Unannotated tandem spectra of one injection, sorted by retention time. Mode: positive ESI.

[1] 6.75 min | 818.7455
398.340 6.4 / 560.354 12.1 / 561.401 6.8 / 704.398 100.0 / 705.368 59.7 / 706.361 26.8 / 707.337 6.9 / 799.325 4.4

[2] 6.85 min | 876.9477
380.393 5.7 / 398.328 8.7 / 561.379 4.3 / 688.359 12.8 / 689.345 11.9 / 690.357 10.0 / 703.326 4.1 / 704.427 6.8 / 730.409 98.8 / 731.383 100.0 / 732.415 32.3 / 838.266 5.5 / 856.337 6.0 / 858.394 8.5 / 874.555 4.9

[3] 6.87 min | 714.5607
349.128 19.1 / 369.135 22.4 / 371.069 17.4 / 383.085 40.9 / 384.160 16.0 / 385.132 50.9 / 387.104 19.2 / 401.082 28.0 / 402.171 16.2 / 403.018 18.0 / 677.147 16.0 / 678.223 15.3 / 694.363 100.0 / 695.200 65.1 / 696.182 45.8 / 696.405 15.6 / 697.176 52.2 / 698.364 14.6

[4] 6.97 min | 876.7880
398.374 15.0 / 560.383 22.2 / 688.438 12.4 / 704.376 91.7 / 705.378 43.4 / 706.399 42.1 / 730.425 82.4 / 731.445 54.0 / 732.412 58.1 / 818.435 10.3 / 855.290 15.0 / 856.359 32.1 / 857.311 22.3 / 858.342 27.2 / 859.382 12.0 / 870.367 9.5 / 873.525 22.1 / 874.555 100.0

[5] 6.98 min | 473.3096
180.048 13.7 / 253.133 9.9 / 255.087 11.6 / 281.178 11.2 / 283.168 9.5 / 293.129 13.3 / 297.099 10.4 / 298.094 12.7 / 299.116 17.3 / 311.219 16.2 / 325.176 9.3 / 327.059 11.3 / 437.172 20.2 / 438.187 11.2 / 454.246 38.9 / 455.221 100.0 / 456.183 45.9 / 457.247 35.2

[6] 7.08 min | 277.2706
107.115 17.2 / 121.163 31.1 / 133.138 11.6 / 135.151 100.0 / 145.134 13.6 / 147.079 13.9 / 149.127 46.2 / 159.171 15.6 / 163.126 16.2 / 177.123 11.1 / 181.062 11.8 / 185.136 6.6 / 195.094 17.6 / 207.114 10.4 / 221.147 14.1 / 241.187 35.4 / 259.193 34.1 / 260.216 7.6

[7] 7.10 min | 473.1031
267.114 7.0 / 293.150 7.6 / 297.193 7.7 / 311.177 6.9 / 397.192 7.0 / 413.221 8.1 / 417.180 7.8 / 419.201 9.6 / 435.242 21.1 / 436.259 14.8 / 437.191 37.6 / 438.231 16.9 / 439.240 7.8 / 453.225 81.7 / 454.216 49.1 / 455.213 100.0 / 456.216 50.2 / 457.195 16.6

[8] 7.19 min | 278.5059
105.128 10.7 / 109.123 19.1 / 121.138 26.7 / 123.162 20.4 / 133.127 17.6 / 135.174 25.3 / 147.124 25.4 / 149.096 13.6 / 151.113 11.2 / 161.174 38.2 / 163.182 19.2 / 165.099 17.0 / 173.144 16.8 / 179.147 13.0 / 187.093 10.3 / 223.159 13.7 / 243.164 85.8 / 261.195 100.0

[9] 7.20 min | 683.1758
351.172 15.8 / 352.103 5.1 / 369.119 4.2 / 645.412 4.9 / 646.254 100.0 / 647.219 38.6 / 648.220 12.3 / 664.274 15.1 / 664.717 5.6 / 665.248 11.7 / 666.211 4.4

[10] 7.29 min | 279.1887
133.149 13.5 / 135.159 31.1 / 145.166 9.9 / 147.112 20.2 / 149.147 28.9 / 151.151 11.5 / 161.121 19.1 / 163.157 20.1 / 165.122 21.3 / 173.139 14.6 / 177.105 10.5 / 183.080 12.6 / 187.128 14.0 / 209.103 10.6 / 223.179 11.3 / 243.165 70.2 / 259.156 16.4 / 261.203 100.0

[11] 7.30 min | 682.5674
349.165 13.3 / 350.084 5.2 / 351.119 14.4 / 352.148 5.3 / 353.171 16.6 / 367.132 4.7 / 369.114 9.9 / 371.070 5.6 / 644.892 5.2 / 645.289 22.9 / 646.238 100.0 / 647.219 60.3 / 662.858 10.9 / 663.267 58.1 / 663.438 11.5 / 664.255 54.8 / 665.204 47.2 / 666.266 4.3

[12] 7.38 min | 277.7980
121.124 18.7 / 133.115 11.4 / 135.125 100.0 / 136.166 13.0 / 145.149 6.8 / 147.110 8.7 / 149.164 40.4 / 159.108 11.7 / 161.071 8.0 / 163.164 16.8 / 177.175 8.1 / 181.165 8.0 / 185.091 12.0 / 195.125 17.7 / 201.178 7.0 / 221.197 6.7 / 241.160 36.3 / 259.171 43.4

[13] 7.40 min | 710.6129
348.156 8.1 / 349.141 20.4 / 381.184 10.7 / 382.120 12.7 / 383.100 12.9 / 399.023 7.1 / 649.208 7.1 / 656.269 10.4 / 657.219 9.9 / 673.206 12.1 / 674.249 74.4 / 675.230 34.3 / 690.406 22.0 / 691.241 44.9 / 692.276 92.1 / 693.228 57.5 / 694.339 8.1 / 708.373 100.0

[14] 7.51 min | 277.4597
107.127 23.5 / 121.120 46.8 / 135.108 100.0 / 145.166 17.0 / 147.129 19.4 / 149.127 91.5 / 159.150 24.8 / 161.193 14.4 / 163.127 31.2 / 175.183 16.0 / 181.124 16.5 / 187.082 17.3 / 195.106 27.9 / 221.175 19.4 / 231.155 17.9 / 235.219 12.2 / 241.157 63.4 / 259.154 80.9

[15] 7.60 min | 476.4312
164.075 30.7 / 429.248 4.5 / 457.229 13.7 / 458.294 100.0 / 459.279 41.8 / 460.307 13.3

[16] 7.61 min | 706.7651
366.172 5.3 / 367.207 4.6 / 383.313 4.6 / 398.342 19.5 / 399.248 14.6 / 476.199 4.1 / 560.354 100.0 / 561.367 47.5 / 562.289 18.9 / 590.361 4.1 / 661.252 4.7 / 687.355 7.3 / 688.257 17.7 / 689.248 19.2 / 690.318 20.0 / 704.416 4.6

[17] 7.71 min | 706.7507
365.096 4.0 / 380.310 5.0 / 381.337 5.7 / 398.295 19.4 / 399.317 14.5 / 560.313 100.0 / 561.309 45.9 / 562.385 14.0 / 672.232 5.3 / 686.222 5.2 / 687.273 13.4 / 688.250 17.1 / 688.439 7.7 / 689.209 14.4 / 690.325 9.1 / 704.432 7.9

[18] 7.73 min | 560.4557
215.011 13.7 / 250.097 12.2 / 253.168 15.4 / 293.208 21.7 / 342.261 25.6 / 360.251 16.3 / 380.364 34.3 / 398.311 100.0 / 399.369 49.6 / 428.234 28.4 / 523.231 22.2 / 525.322 17.3 / 527.287 44.8 / 541.277 56.7 / 542.240 83.5 / 543.220 81.9 / 544.251 77.2 / 549.803 12.2

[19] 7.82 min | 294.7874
121.127 8.5 / 135.168 6.0 / 139.120 9.2 / 149.117 9.1 / 151.161 20.2 / 159.061 6.6 / 161.124 6.9 / 163.145 7.7 / 177.131 17.4 / 231.140 9.0 / 241.164 8.1 / 249.218 22.6 / 257.164 8.7 / 259.221 12.6 / 275.158 45.0 / 276.169 8.2 / 277.175 100.0 / 278.230 9.7

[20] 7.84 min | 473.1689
419.225 4.7 / 427.211 8.2 / 437.218 18.1 / 438.262 5.5 / 453.255 18.2 / 454.219 8.6 / 455.185 100.0 / 456.207 32.7

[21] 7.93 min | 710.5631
354.069 4.5 / 364.137 4.3 / 365.140 15.8 / 366.086 6.6 / 380.123 5.5 / 382.120 69.1 / 383.118 65.3 / 384.111 10.3 / 580.204 8.1 / 674.240 41.1 / 675.255 21.9 / 690.369 10.6 / 691.237 6.1 / 692.217 100.0 / 693.191 49.0 / 694.253 5.1 / 708.391 4.0

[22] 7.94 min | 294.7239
133.086 4.5 / 135.152 6.0 / 149.108 6.3 / 151.110 16.1 / 159.153 7.7 / 161.101 7.5 / 173.170 6.1 / 177.128 20.8 / 179.109 5.3 / 229.182 6.8 / 247.169 5.5 / 249.286 7.4 / 257.166 15.7 / 258.168 6.4 / 275.179 100.0 / 276.161 17.9 / 277.183 57.8 / 278.163 6.2

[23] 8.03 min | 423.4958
223.111 11.5 / 277.153 11.5 / 283.151 10.4 / 285.066 12.6 / 295.180 35.2 / 313.178 8.2 / 335.180 23.2 / 336.236 19.7 / 337.261 12.7 / 341.202 7.9 / 351.144 18.7 / 366.201 7.3 / 369.091 17.6 / 403.246 12.3 / 404.175 11.1 / 405.223 100.0 / 406.243 27.5 / 407.213 14.9

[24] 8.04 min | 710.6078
380.235 14.4 / 381.173 11.3 / 382.101 14.7 / 383.171 17.5 / 397.174 12.1 / 399.183 14.1 / 538.294 9.4 / 672.186 13.9 / 673.346 14.4 / 674.182 18.4 / 675.282 13.0 / 690.342 100.0 / 691.261 75.3 / 692.264 76.2 / 693.309 50.1 / 706.347 86.1 / 707.461 10.4 / 708.384 79.0

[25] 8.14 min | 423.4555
267.192 15.4 / 283.081 15.9 / 297.170 14.6 / 311.073 23.1 / 313.128 16.2 / 319.252 14.7 / 323.146 18.3 / 337.178 20.8 / 338.366 12.5 / 349.277 18.6 / 361.208 14.8 / 381.056 42.8 / 387.236 41.6 / 395.088 16.6 / 404.292 35.2 / 405.183 100.0 / 406.237 45.0 / 407.246 98.8

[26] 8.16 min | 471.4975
279.203 9.6 / 283.179 13.6 / 311.163 9.2 / 357.166 29.3 / 393.223 12.1 / 407.184 17.3 / 409.223 12.9 / 417.273 8.3 / 425.224 71.5 / 426.232 19.3 / 427.210 12.2 / 429.236 9.4 / 435.155 22.2 / 437.256 17.3 / 452.258 19.0 / 453.218 100.0 / 454.221 42.5 / 455.206 23.4

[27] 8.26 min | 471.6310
281.123 9.6 / 283.151 9.9 / 299.175 11.2 / 311.211 13.6 / 339.120 8.6 / 357.180 100.0 / 393.230 8.8 / 409.212 13.6 / 419.177 9.5 / 425.215 29.7 / 427.212 12.6 / 435.212 33.4 / 436.273 14.2 / 437.276 41.6 / 452.353 18.3 / 453.213 97.4 / 454.231 40.1 / 455.206 76.4

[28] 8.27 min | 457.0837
267.214 6.6 / 283.147 13.5 / 285.162 16.8 / 295.140 6.1 / 313.119 5.8 / 333.126 5.7 / 341.165 5.5 / 369.171 5.8 / 393.207 6.2 / 409.174 7.6 / 411.241 6.8 / 419.243 10.8 / 421.217 32.7 / 422.273 8.4 / 437.246 44.3 / 438.265 18.7 / 439.217 100.0 / 440.182 32.8

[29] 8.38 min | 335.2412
135.084 6.1 / 150.994 6.4 / 155.178 9.1 / 171.114 7.2 / 195.086 27.3 / 206.085 4.8 / 206.899 12.7 / 233.117 9.3 / 234.116 5.7 / 236.116 4.9 / 277.053 4.8 / 279.206 8.3 / 292.240 5.4 / 293.209 8.6 / 315.298 8.6 / 316.261 27.8 / 317.150 100.0 / 318.171 9.7

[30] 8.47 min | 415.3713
119.117 100.0 / 120.081 8.7 / 133.082 18.1 / 151.064 8.0 / 247.050 4.3 / 259.073 10.6 / 277.058 14.6 / 279.043 9.7 / 295.037 37.4 / 296.059 6.2 / 397.101 19.2 / 398.222 12.0 / 399.110 4.9

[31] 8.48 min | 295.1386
133.121 5.0 / 151.146 12.2 / 165.125 10.2 / 177.087 7.6 / 275.166 33.9 / 276.182 6.3 / 277.198 100.0 / 278.195 7.3

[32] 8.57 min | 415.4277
119.123 100.0 / 127.083 9.9 / 133.120 13.7 / 247.045 6.5 / 258.923 6.4 / 277.134 9.1 / 295.062 36.3 / 295.992 7.9 / 379.114 4.1 / 389.086 5.9 / 396.251 7.1 / 397.211 25.2 / 398.168 17.7 / 399.370 9.9

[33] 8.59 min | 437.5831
173.050 13.7 / 228.169 37.5 / 267.134 15.3 / 283.150 53.7 / 284.143 18.5 / 285.161 27.0 / 295.150 10.6 / 297.124 10.3 / 303.076 24.2 / 365.209 12.3 / 377.215 11.6 / 385.169 10.8 / 393.207 28.4 / 403.197 23.9 / 418.257 18.7 / 419.204 41.0 / 420.207 23.6 / 421.201 100.0

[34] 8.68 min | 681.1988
349.074 13.9 / 351.219 36.6 / 367.121 35.8 / 368.137 12.8 / 369.132 48.3 / 539.220 27.7 / 540.159 27.2 / 541.215 29.4 / 579.156 18.2 / 581.227 18.7 / 635.299 11.4 / 636.440 11.8 / 644.279 11.4 / 661.329 100.0 / 662.285 70.6 / 663.285 74.4 / 664.246 40.0 / 669.828 11.1

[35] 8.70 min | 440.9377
173.134 14.6 / 187.092 8.4 / 265.206 8.4 / 283.123 32.6 / 284.221 7.9 / 285.191 22.8 / 293.155 8.7 / 311.130 8.6 / 341.190 12.5 / 393.291 16.1 / 395.222 10.4 / 403.239 20.0 / 405.279 14.5 / 421.230 100.0 / 422.221 41.7 / 423.244 53.0 / 424.237 12.7 / 439.329 20.7

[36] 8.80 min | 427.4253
229.139 14.0 / 247.173 15.7 / 267.214 8.7 / 283.149 7.6 / 285.137 8.1 / 286.166 7.1 / 287.117 6.0 / 297.096 13.0 / 339.074 6.0 / 373.229 5.7 / 382.205 5.7 / 391.254 50.7 / 392.105 7.5 / 392.307 6.0 / 408.214 58.4 / 408.713 6.3 / 409.250 100.0 / 410.211 37.8

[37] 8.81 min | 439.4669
161.102 26.6 / 173.056 7.0 / 228.135 6.9 / 267.134 7.1 / 268.101 6.7 / 283.115 8.3 / 285.163 12.8 / 295.110 7.9 / 341.173 10.1 / 393.232 10.3 / 403.182 16.4 / 404.313 7.3 / 405.229 7.2 / 411.255 11.4 / 420.233 19.3 / 421.220 100.0 / 422.241 56.3 / 423.256 22.2

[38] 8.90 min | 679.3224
293.149 24.1 / 333.201 14.0 / 349.147 22.4 / 351.168 47.0 / 365.113 11.6 / 367.137 54.8 / 369.071 19.5 / 505.239 12.1 / 539.122 28.6 / 540.168 17.2 / 641.387 12.7 / 642.246 14.1 / 644.342 11.7 / 659.302 91.2 / 660.308 100.0 / 661.272 69.2 / 662.246 41.6 / 663.326 15.1

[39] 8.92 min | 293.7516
107.076 11.2 / 131.071 9.0 / 141.138 10.5 / 149.104 11.6 / 151.139 55.2 / 159.092 18.3 / 165.175 14.0 / 173.157 9.6 / 177.143 38.7 / 187.096 10.4 / 189.088 10.0 / 229.218 9.5 / 237.016 11.6 / 247.153 14.4 / 257.146 35.5 / 275.202 100.0 / 276.236 24.0 / 277.205 30.3

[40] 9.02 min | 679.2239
333.153 19.7 / 349.218 38.2 / 350.146 13.3 / 351.220 72.6 / 352.269 16.1 / 365.125 24.3 / 367.148 63.3 / 369.260 13.2 / 444.401 12.3 / 539.097 16.0 / 634.324 13.5 / 641.156 12.8 / 642.222 12.1 / 643.259 19.3 / 659.327 100.0 / 660.281 82.0 / 661.323 99.0 / 662.286 61.6

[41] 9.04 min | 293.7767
123.115 7.2 / 135.168 9.8 / 139.150 6.2 / 149.128 9.3 / 151.125 35.8 / 159.140 14.7 / 161.166 11.0 / 165.138 7.8 / 177.121 26.8 / 179.110 9.5 / 246.135 6.4 / 247.143 7.7 / 249.243 7.1 / 257.138 19.9 / 259.136 9.7 / 275.156 88.3 / 276.157 11.4 / 277.213 100.0

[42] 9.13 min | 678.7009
347.985 11.6 / 349.133 26.3 / 350.121 53.0 / 351.193 23.6 / 366.089 25.9 / 367.128 91.7 / 368.130 11.4 / 492.168 17.1 / 521.199 15.1 / 539.157 22.9 / 540.085 11.3 / 549.167 19.3 / 567.150 50.1 / 568.210 15.3 / 659.311 30.3 / 660.244 100.0 / 661.295 47.3 / 662.307 39.5

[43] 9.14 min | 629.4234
274.108 9.3 / 275.080 19.9 / 279.203 21.5 / 292.082 14.2 / 297.205 30.5 / 298.192 9.1 / 425.263 10.9 / 496.261 8.7 / 524.332 13.3 / 575.370 7.8 / 593.404 24.3 / 594.292 17.1 / 601.179 8.5 / 609.279 12.4 / 610.285 32.1 / 611.265 100.0 / 612.232 84.1 / 613.234 26.3

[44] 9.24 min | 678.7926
349.116 30.7 / 350.114 38.6 / 367.185 32.8 / 387.407 13.0 / 423.692 19.9 / 474.149 33.7 / 475.164 12.4 / 492.191 68.4 / 510.227 29.8 / 520.177 20.8 / 521.138 13.2 / 538.218 19.1 / 539.105 38.3 / 589.197 14.8 / 642.278 14.6 / 660.293 100.0 / 661.248 50.4 / 662.299 15.7

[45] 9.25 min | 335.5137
157.897 18.9 / 170.900 16.8 / 174.052 16.5 / 187.178 39.0 / 195.021 25.7 / 196.985 7.6 / 198.991 62.0 / 201.178 19.8 / 210.897 38.0 / 223.054 46.8 / 233.115 16.1 / 245.945 89.5 / 250.991 55.0 / 275.083 26.6 / 278.961 21.5 / 317.257 100.0 / 318.197 46.0 / 319.084 86.0

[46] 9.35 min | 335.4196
119.145 37.3 / 140.928 14.4 / 158.053 18.3 / 163.027 14.1 / 183.086 20.9 / 189.061 13.5 / 192.026 16.8 / 197.066 20.7 / 201.070 15.3 / 217.178 14.6 / 231.084 18.2 / 231.947 32.1 / 234.076 25.8 / 273.068 15.5 / 308.178 19.0 / 316.113 37.9 / 317.206 100.0 / 318.244 51.3

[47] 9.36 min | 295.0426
151.095 19.8 / 159.121 9.6 / 161.112 5.4 / 165.155 6.1 / 177.164 13.6 / 219.150 4.5 / 225.168 4.1 / 237.134 4.7 / 239.153 5.0 / 257.187 8.7 / 259.211 4.8 / 267.139 11.5 / 275.157 45.9 / 276.181 6.4 / 277.165 100.0 / 278.148 7.6 / 293.233 5.2

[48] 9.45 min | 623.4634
351.129 8.5 / 369.127 49.2 / 370.140 10.4 / 423.155 100.0 / 424.122 26.4 / 441.193 16.8 / 477.224 47.6 / 478.228 16.1 / 495.221 39.7 / 496.183 14.4 / 551.147 68.3 / 552.173 24.0 / 553.174 7.8 / 569.157 89.8 / 570.175 28.7 / 603.339 8.5 / 604.307 8.0 / 605.200 7.0

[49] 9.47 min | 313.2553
157.128 7.8 / 187.181 8.1 / 211.065 8.8 / 213.163 9.5 / 225.097 8.8 / 227.174 30.7 / 228.163 19.9 / 243.062 8.9 / 253.124 24.7 / 267.187 100.0 / 268.121 9.7 / 275.102 10.4 / 276.186 21.3 / 277.167 26.6 / 293.137 35.0 / 294.176 84.3 / 295.171 79.0 / 296.235 8.7

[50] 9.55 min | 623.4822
277.153 16.8 / 293.209 27.7 / 369.106 35.3 / 423.193 80.0 / 424.140 31.9 / 477.181 25.8 / 495.219 36.1 / 496.193 14.2 / 551.199 59.7 / 552.156 14.8 / 569.133 58.3 / 570.242 18.8 / 587.261 20.1 / 588.406 12.9 / 604.296 100.0 / 605.331 72.5 / 606.271 62.6 / 607.154 16.0

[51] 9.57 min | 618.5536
293.140 4.4 / 307.128 5.4 / 335.237 4.2 / 401.196 6.6 / 429.327 4.1 / 529.201 8.6 / 530.162 6.2 / 565.393 5.7 / 581.347 6.4 / 582.281 5.3 / 583.312 16.6 / 584.344 4.3 / 599.268 26.1 / 600.280 48.8 / 601.234 100.0 / 602.313 32.2

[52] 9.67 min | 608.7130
330.110 22.2 / 332.115 100.0 / 334.141 15.0 / 428.206 10.1 / 452.200 8.9 / 453.178 9.0 / 467.258 14.2 / 499.219 10.8 / 537.189 14.1 / 539.199 32.3 / 551.191 9.5 / 553.231 19.1 / 580.339 34.4 / 581.297 13.8 / 589.283 27.1 / 590.243 21.8 / 591.253 14.6 / 592.283 18.0

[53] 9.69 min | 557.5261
279.261 7.4 / 307.239 5.9 / 367.288 5.4 / 369.333 6.1 / 383.356 6.0 / 401.339 5.9 / 409.283 9.0 / 415.393 9.3 / 419.338 5.9 / 423.326 6.8 / 445.347 5.8 / 473.354 11.7 / 503.479 16.4 / 521.394 99.2 / 522.392 39.0 / 538.291 7.5 / 539.367 100.0 / 540.362 43.2

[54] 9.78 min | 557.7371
171.132 5.8 / 299.353 6.1 / 309.108 6.3 / 387.224 7.0 / 409.320 6.2 / 415.294 7.8 / 433.306 6.0 / 473.303 5.7 / 487.380 7.6 / 503.379 10.5 / 504.387 8.8 / 521.415 98.5 / 522.394 44.6 / 523.389 9.3 / 539.355 100.0 / 540.398 54.8 / 541.119 8.7 / 541.877 6.4

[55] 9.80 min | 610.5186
331.086 7.5 / 332.134 100.0 / 333.093 33.6 / 334.100 20.9 / 335.085 7.0 / 418.061 5.9 / 427.157 9.4 / 428.221 6.1 / 467.185 9.9 / 481.273 7.1 / 499.150 5.6 / 513.226 5.5 / 539.223 17.8 / 540.190 12.1 / 553.180 5.9 / 591.300 8.6 / 593.140 5.2 / 594.402 5.5

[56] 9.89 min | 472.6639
198.129 27.6 / 216.137 100.0 / 217.168 13.8 / 282.290 4.4 / 300.248 8.7 / 454.372 42.8 / 455.331 8.5

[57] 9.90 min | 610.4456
317.207 72.8 / 330.111 12.6 / 331.067 19.2 / 332.134 100.0 / 333.147 24.4 / 334.131 15.0 / 439.205 8.8 / 467.316 14.3 / 539.196 23.8 / 553.281 12.5 / 565.375 12.4 / 573.399 11.6 / 590.196 8.8 / 591.288 55.9 / 592.219 40.1 / 592.366 9.4 / 593.260 43.3 / 594.234 17.1

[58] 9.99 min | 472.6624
198.120 19.2 / 216.168 93.4 / 217.137 7.9 / 277.168 6.6 / 300.220 8.7 / 359.125 21.5 / 360.226 4.2 / 435.277 4.5 / 436.358 5.5 / 438.266 24.1 / 453.284 11.0 / 454.342 47.8 / 455.339 24.3 / 456.245 100.0 / 457.243 6.8 / 461.753 4.1

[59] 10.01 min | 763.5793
441.181 11.4 / 465.169 9.5 / 491.114 9.9 / 519.154 5.4 / 545.152 12.7 / 563.145 6.3 / 617.192 5.5 / 665.235 7.8 / 666.208 5.7 / 691.187 36.1 / 692.229 18.9 / 719.287 100.0 / 720.287 47.1 / 721.258 8.6 / 743.339 15.0 / 744.336 10.8 / 745.350 14.2 / 746.466 13.0

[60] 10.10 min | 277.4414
121.145 37.1 / 135.138 40.5 / 147.110 32.7 / 149.180 61.6 / 151.176 31.4 / 161.125 73.4 / 163.135 38.5 / 165.105 63.6 / 171.170 48.4 / 177.152 32.2 / 179.158 89.4 / 185.112 34.1 / 207.141 42.2 / 221.142 31.5 / 231.157 39.3 / 235.208 36.0 / 241.160 66.2 / 259.133 100.0

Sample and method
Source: Fungi
MS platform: amaZon X
Study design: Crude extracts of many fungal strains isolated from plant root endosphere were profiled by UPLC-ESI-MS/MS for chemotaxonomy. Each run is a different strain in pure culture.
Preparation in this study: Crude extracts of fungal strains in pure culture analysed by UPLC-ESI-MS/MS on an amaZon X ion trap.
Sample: material: crude extract of pure fungal culture; setting: root endosphere isolate; method: UPLC-ESI-MS/MS, amaZon X
Title: Metabolomics-based chemotaxonomy of root endophytic fungi - UPLC-ESI-MS/MS dataset
Tags: Endophytes, Fungi
MassIVE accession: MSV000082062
